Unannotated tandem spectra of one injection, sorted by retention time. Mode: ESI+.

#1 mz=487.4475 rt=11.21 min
Product m/z: 185.0401 207.0170 263.0512 294.8058 352.3942 363.8033 444.8027 484.3906 485.3964 487.4532
int: 6 5 9 7 8 7 4 4 15 100

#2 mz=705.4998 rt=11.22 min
Product m/z: 245.1205 276.1559 286.1435 287.1508 304.1543 322.1635 323.1650 327.0803 328.0783 332.1476 350.1587 351.1638 416.2764 434.2899 435.2973 453.2171 454.2216 455.2250 462.2789 463.2924 464.2898 565.3488 574.4059 579.3597 580.3615 581.3647 703.5045 705.5000
int: 4 8 29 4 33 31 9 24 4 5 26 8 5 17 10 67 20 5 19 4 4 4 4 100 38 8 10 77

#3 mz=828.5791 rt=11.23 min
Product m/z: 262.2501 281.0485 313.2720 316.2866 337.2698 453.2140 455.2221 488.3999 488.4640 503.3340 579.3547 580.3604 621.4209 625.2873 650.6045 663.5463 679.1137 684.3992 705.5004 706.5001 708.5767 712.5335 717.6379 734.3805 771.6680 773.6716 798.6076 808.2253
int: 19 8 8 9 10 18 9 10 12 9 55 21 10 9 47 9 9 8 100 54 8 11 10 9 8 10 9 10

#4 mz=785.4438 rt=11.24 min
Product m/z: 175.1135 195.0009 228.0871 231.1407 239.1800 330.2529 341.1849 350.1948 368.2080 386.2032 463.2172 481.3345 483.3342 498.3355 548.4882 579.3557 674.5609 706.4893 711.7479 723.5557 727.4807 728.4800 729.4921 741.5201 763.4678 781.7491 782.8533 783.8693
int: 11 9 8 8 9 9 8 12 15 8 8 13 8 8 7 22 8 13 9 7 100 35 10 11 7 9 8 12

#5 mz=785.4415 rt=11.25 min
Product m/z: 194.9976 201.1636 228.0901 239.2334 292.0596 297.2047 337.1066 350.2005 360.2964 368.2053 386.2110 480.3322 498.3630 575.4910 579.3615 589.5043 695.4765 705.5097 726.5125 727.4794 727.8076 728.4861 729.4814 731.5571 750.4982 783.0507 783.6581 783.7252
int: 9 7 10 8 7 6 7 7 6 9 6 9 6 6 21 8 6 11 6 100 6 37 10 6 9 13 7 9

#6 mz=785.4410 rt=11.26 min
Product m/z: 243.0471 271.2369 340.1987 345.1758 368.1970 421.0964 480.3340 480.3671 481.3298 482.3853 499.3561 516.3834 540.3600 559.3868 579.3569 631.3398 649.4964 674.5211 688.6191 705.5037 718.5480 727.4814 728.4836 729.4893 748.6182 769.6779 783.2062 783.6993
int: 7 5 6 7 6 5 16 7 6 5 6 7 6 5 6 7 6 5 6 14 7 100 42 19 6 5 7 6

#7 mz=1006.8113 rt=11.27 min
Product m/z: 187.1382 309.2735 310.2794 311.2947 312.2884 357.2302 359.1608 401.3306 422.2087 475.2013 496.2734 503.2952 558.5318 565.4138 571.3575 575.5006 620.4819 687.3520 733.4345 750.5786 752.5228 828.6113 845.5776 974.6870 990.8297 1003.7338 1003.7729 1004.7391
int: 15 64 25 100 12 13 16 12 19 12 11 12 11 12 11 15 11 14 10 10 11 15 13 15 12 26 25 22

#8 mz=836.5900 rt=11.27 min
Product m/z: 272.2477 279.2188 346.3096 380.2397 383.3713 388.1761 451.9501 453.2186 454.2154 512.4297 545.4530 563.4041 568.3630 579.3723 594.6475 653.6206 681.2722 705.4977 706.5030 707.5081 719.5079 777.6265 780.6370 781.7459 817.4095 832.5922 833.6339 833.6891
int: 19 15 16 11 13 13 19 14 10 12 13 13 12 21 12 10 11 100 36 22 14 13 13 20 13 13 30 12

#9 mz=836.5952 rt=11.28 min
Product m/z: 229.1443 233.9935 368.2284 378.2102 398.3800 416.0392 453.2296 472.2007 489.3716 517.4259 524.4734 525.2556 552.4387 569.3094 575.5134 579.3645 580.3715 581.3760 597.4914 661.4688 705.4979 706.5005 779.6981 815.3843 832.6515 833.0635 833.6005 834.5956
int: 12 14 14 15 15 12 11 11 12 13 12 10 15 11 13 45 17 15 10 10 100 37 10 13 14 11 21 16

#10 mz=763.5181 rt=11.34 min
Product m/z: 318.2090 323.0851 327.0804 365.2284 413.2873 453.2129 468.3086 495.2602 565.3466 579.3563 580.3655 580.4370 581.3508 589.5165 593.3857 597.3738 607.3871 608.2551 621.4957 663.4474 664.3193 665.3062 705.5015 706.5043 707.5042 721.4855 734.5401 759.6003
int: 8 5 4 4 3 7 6 11 4 63 30 4 5 3 4 4 11 3 4 5 8 4 100 63 6 4 4 6

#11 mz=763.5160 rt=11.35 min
Product m/z: 313.2676 327.0762 453.2152 480.2238 495.2414 495.2715 551.3198 552.2248 552.3295 579.3019 579.3586 580.3625 607.3975 608.2646 608.3752 608.4037 609.4068 663.4528 664.3171 665.3315 705.4958 706.4987 707.5127 708.5722 715.5104 759.6286 760.4507 763.5122
int: 9 16 28 7 7 9 23 7 15 6 56 17 8 6 9 7 13 6 32 13 100 69 8 7 6 6 7 7

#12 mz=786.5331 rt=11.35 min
Product m/z: 290.1130 338.2773 439.2004 440.2057 475.2830 476.2907 495.2676 495.3157 496.2644 551.2653 551.3301 552.3366 553.3272 554.3418 607.3889 608.3960 609.3834 610.4044 611.3937 663.4530 663.7034 664.4578 665.4655 727.4982 728.4995 756.9906 784.4177 784.6508
int: 5 4 5 4 4 4 56 6 21 5 100 28 6 3 88 50 7 7 3 55 4 28 8 12 4 6 3 4

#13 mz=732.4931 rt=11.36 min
Product m/z: 205.1687 495.2600 551.3319 607.3851 647.4218 649.4387 661.4248 662.4559 663.3148 663.4672 673.4752 687.4431 689.4374 691.4112 691.9150 692.4072 692.9267 698.2991 698.3504 704.3478 705.3658 720.3712 720.5104 722.3824 723.3704 728.4856 729.4915 730.4924
int: 14 11 29 46 33 13 13 27 13 11 11 13 9 10 10 13 9 14 10 10 12 45 12 18 12 86 100 46

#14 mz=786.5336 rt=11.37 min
Product m/z: 184.0732 439.2067 453.2179 495.2677 496.2678 497.2597 506.4096 551.3269 552.3298 553.3304 554.3492 607.3885 607.4564 607.5290 607.5880 608.3988 609.3901 612.0808 663.4530 664.4504 666.4647 727.4783 727.5648 728.4921 729.4881 731.5711 784.5766 784.6265
int: 6 13 3 39 16 2 2 100 26 5 3 73 3 5 2 43 8 2 29 13 3 21 3 8 4 4 2 2

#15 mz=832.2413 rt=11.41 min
Product m/z: 172.9145 221.0855 223.0789 225.0393 239.0922 281.0505 285.0086 295.1032 299.0626 326.9601 341.0170 342.0172 355.0700 356.0699 357.0713 359.0294 360.0263 373.0777 415.0363 416.0380 418.9959 429.0860 430.0858 431.0792 489.0534 579.3652 705.4951 706.5000
int: 14 19 5 6 37 15 7 5 41 11 8 5 100 30 11 24 17 5 19 9 7 14 5 5 6 15 19 10

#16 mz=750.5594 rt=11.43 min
Product m/z: 207.0928 243.1193 283.1964 314.2021 351.2476 357.1868 453.2054 461.2468 462.3656 532.3545 552.3381 575.5005 578.0600 579.3619 579.5969 580.3713 593.4488 621.4354 635.4435 685.4350 703.2471 705.5047 705.8233 706.5056 707.5054 747.5094 747.6750 748.5315
int: 10 16 9 15 18 12 14 13 12 18 10 12 9 44 11 35 12 10 9 15 12 100 15 35 13 21 11 11

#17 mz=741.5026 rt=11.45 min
Product m/z: 197.0975 205.1886 255.1470 321.2719 322.2008 322.2393 323.1857 335.2532 350.2346 369.3600 400.9862 466.3042 572.3793 576.5035 577.4896 589.5750 685.4357 709.5898 720.5126 737.5779 738.5732 739.0021 739.4285 739.4918 739.5439 739.6281 739.6982 741.5023
int: 9 8 9 7 6 10 8 9 14 7 9 9 6 10 6 8 14 8 8 6 6 20 15 12 9 6 11 100

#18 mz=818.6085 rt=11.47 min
Product m/z: 202.1754 205.0936 243.0805 247.2332 287.1678 306.1339 351.2215 371.3749 401.3512 465.2658 515.3563 515.4896 539.3471 545.5015 575.4437 579.3930 580.3576 627.4277 651.5762 705.4986 706.5228 707.5165 773.4783 815.0509 815.3801 815.6340 816.6035 818.6151
int: 15 13 11 14 10 16 15 13 10 10 13 9 10 12 10 11 14 11 10 17 11 12 10 9 16 15 10 100

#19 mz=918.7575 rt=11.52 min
Product m/z: 201.1047 212.0473 214.1210 217.1125 284.2595 309.2775 310.2834 311.1071 311.2932 312.3011 313.2916 355.0740 360.0287 464.2859 477.1429 504.2652 637.2600 640.3164 677.9905 749.6191 791.0098 857.5562 857.6102 862.5483 914.6655 915.6703 915.9438 916.6844
int: 10 10 11 17 13 58 21 14 100 25 10 10 17 11 10 33 10 11 20 9 10 10 12 12 34 18 16 32

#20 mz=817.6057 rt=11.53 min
Product m/z: 175.1127 212.0994 217.1263 221.0858 276.1287 290.1882 292.0780 317.2555 320.8568 392.2760 395.4382 396.3213 579.3556 584.4171 593.3043 662.5316 663.5429 705.5059 705.8466 706.5088 707.5050 735.7001 798.5782 815.0991 815.5045 815.6146 815.7086 817.6100
int: 7 9 8 9 7 8 7 7 7 7 10 7 11 15 7 7 8 32 6 16 8 6 6 7 8 7 6 100

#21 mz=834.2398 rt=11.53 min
Product m/z: 226.0373 227.0128 239.1004 267.0043 281.0486 299.0608 300.0590 314.1180 341.0265 344.9802 355.0680 356.0621 357.0721 359.0342 403.9829 415.0301 416.0359 489.0481 540.3876 579.3654 580.3531 705.5013 706.4979 707.4883 733.0767 831.6418 832.6002 832.7197
int: 8 7 11 7 25 24 11 9 10 7 100 13 8 23 8 10 8 8 7 7 7 32 7 7 6 19 6 6

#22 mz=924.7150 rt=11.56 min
Product m/z: 196.1334 217.1019 224.1310 229.0198 229.0640 309.2697 311.2863 313.3113 356.0728 417.0315 430.0826 460.9435 489.4943 506.2534 617.5182 791.0156 860.6603 866.6740 920.6584 921.6650 922.0088 922.2512 922.6169 922.7713 923.0065 923.0963 923.1523 924.7214
int: 1 5 2 1 1 1 1 1 1 1 1 1 1 1 1 1 1 5 2 3 100 1 1 2 24 2 1 17

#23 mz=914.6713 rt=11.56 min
Product m/z: 207.1100 222.1197 254.2130 292.0914 297.1029 309.0856 309.2764 311.1095 311.2943 312.1180 351.2113 366.1681 390.1579 399.3437 421.2392 431.0877 435.0849 476.0451 570.3857 705.5336 761.5796 857.5406 858.4833 869.5168 911.7420 912.6328 912.7192 914.6626
int: 7 7 6 7 7 8 44 16 33 10 7 8 11 7 10 8 9 10 9 8 7 7 8 6 15 17 12 100

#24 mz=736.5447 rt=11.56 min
Product m/z: 183.0881 189.1202 197.1462 205.1995 251.1428 251.2078 263.2314 299.2502 341.2463 391.2738 439.2787 453.2267 454.2032 518.3756 559.4704 575.5110 579.3557 593.3797 594.3765 597.4853 598.4742 603.5558 709.7485 718.1979 719.5120 720.5220 733.5852 734.6494
int: 12 22 14 11 11 12 13 11 11 13 11 11 15 11 11 18 17 48 11 13 13 13 18 12 100 51 11 24

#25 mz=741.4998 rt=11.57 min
Product m/z: 197.0760 246.0867 308.1604 337.1667 346.1532 346.2491 517.0655 575.4998 580.3515 594.3575 595.3831 597.4586 598.4984 599.5219 600.5145 615.4565 631.4443 700.5731 708.5198 720.5023 721.5198 738.6894 738.7827 739.4533 739.4939 739.5566 739.7303 741.4999
int: 5 4 4 4 3 5 4 3 6 3 3 3 3 4 7 3 4 3 3 11 10 3 3 4 12 3 5 100

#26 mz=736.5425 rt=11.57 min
Product m/z: 265.1932 303.2104 389.2623 391.2834 421.3572 453.2173 467.2401 469.3131 504.4059 563.3696 567.4763 575.5037 579.3647 580.3711 581.3715 593.3602 594.3682 594.4035 651.5528 657.9833 719.5234 720.5167 721.5107 732.6063 733.5866 733.6478 734.4773 734.5869
int: 16 20 19 14 12 51 13 13 15 14 17 25 14 14 16 43 23 19 15 13 68 100 18 22 20 13 17 20

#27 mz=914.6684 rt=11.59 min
Product m/z: 214.1277 271.1051 301.2245 309.1767 309.2791 311.1148 311.2317 311.2952 344.1515 357.0562 358.0692 363.1671 404.2095 487.3315 603.3828 622.2729 802.5272 857.5485 858.5934 859.5530 901.5519 910.6936 911.2022 911.5272 911.7249 912.6447 912.7426 914.6683
int: 10 9 9 9 16 35 8 27 11 12 15 11 9 8 9 16 11 17 10 22 13 25 10 10 39 29 34 100

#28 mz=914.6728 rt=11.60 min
Product m/z: 179.1468 185.1306 253.1338 293.1048 307.2646 309.0954 309.2702 310.2850 311.1127 311.2959 351.1306 353.2241 357.0835 358.0638 362.1333 418.0414 514.3295 556.2324 604.5436 759.4800 859.5479 861.7297 910.7153 911.7291 912.6475 912.7361 913.0959 914.6725
int: 15 14 12 15 12 26 43 20 57 38 14 15 12 13 12 12 16 13 15 14 15 12 21 32 56 37 13 100

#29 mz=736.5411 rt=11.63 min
Product m/z: 186.1275 198.9733 238.2506 269.2199 272.9856 335.2218 429.2968 453.2131 467.2254 542.5781 569.0099 575.5003 576.5049 577.3513 579.3569 580.3607 593.3781 594.3762 595.3730 597.4910 598.4934 599.5439 719.5140 720.5179 721.5164 721.5634 734.6013 734.6528
int: 7 8 5 5 5 5 5 12 7 6 5 12 5 5 24 9 25 12 6 6 6 6 100 46 8 9 7 22

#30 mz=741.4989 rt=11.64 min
Product m/z: 168.0852 182.0841 198.9786 205.1013 328.0840 335.2089 416.4105 423.1906 424.1758 441.2385 475.2345 480.3240 580.3486 598.4787 600.5029 613.5297 615.4915 615.5772 673.5682 692.5240 696.6512 709.4767 720.5125 721.5132 722.5039 738.6127 739.4402 741.4984
int: 1 1 1 1 1 1 1 1 1 1 2 1 2 1 1 1 1 1 1 1 1 2 4 2 1 1 5 100

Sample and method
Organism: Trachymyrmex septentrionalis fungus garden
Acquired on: maXis
Extract: dichloromethane/methanol
Method: C18 reversed phase, ESI, maXis Q-TOF
Material: fungus garden
Study: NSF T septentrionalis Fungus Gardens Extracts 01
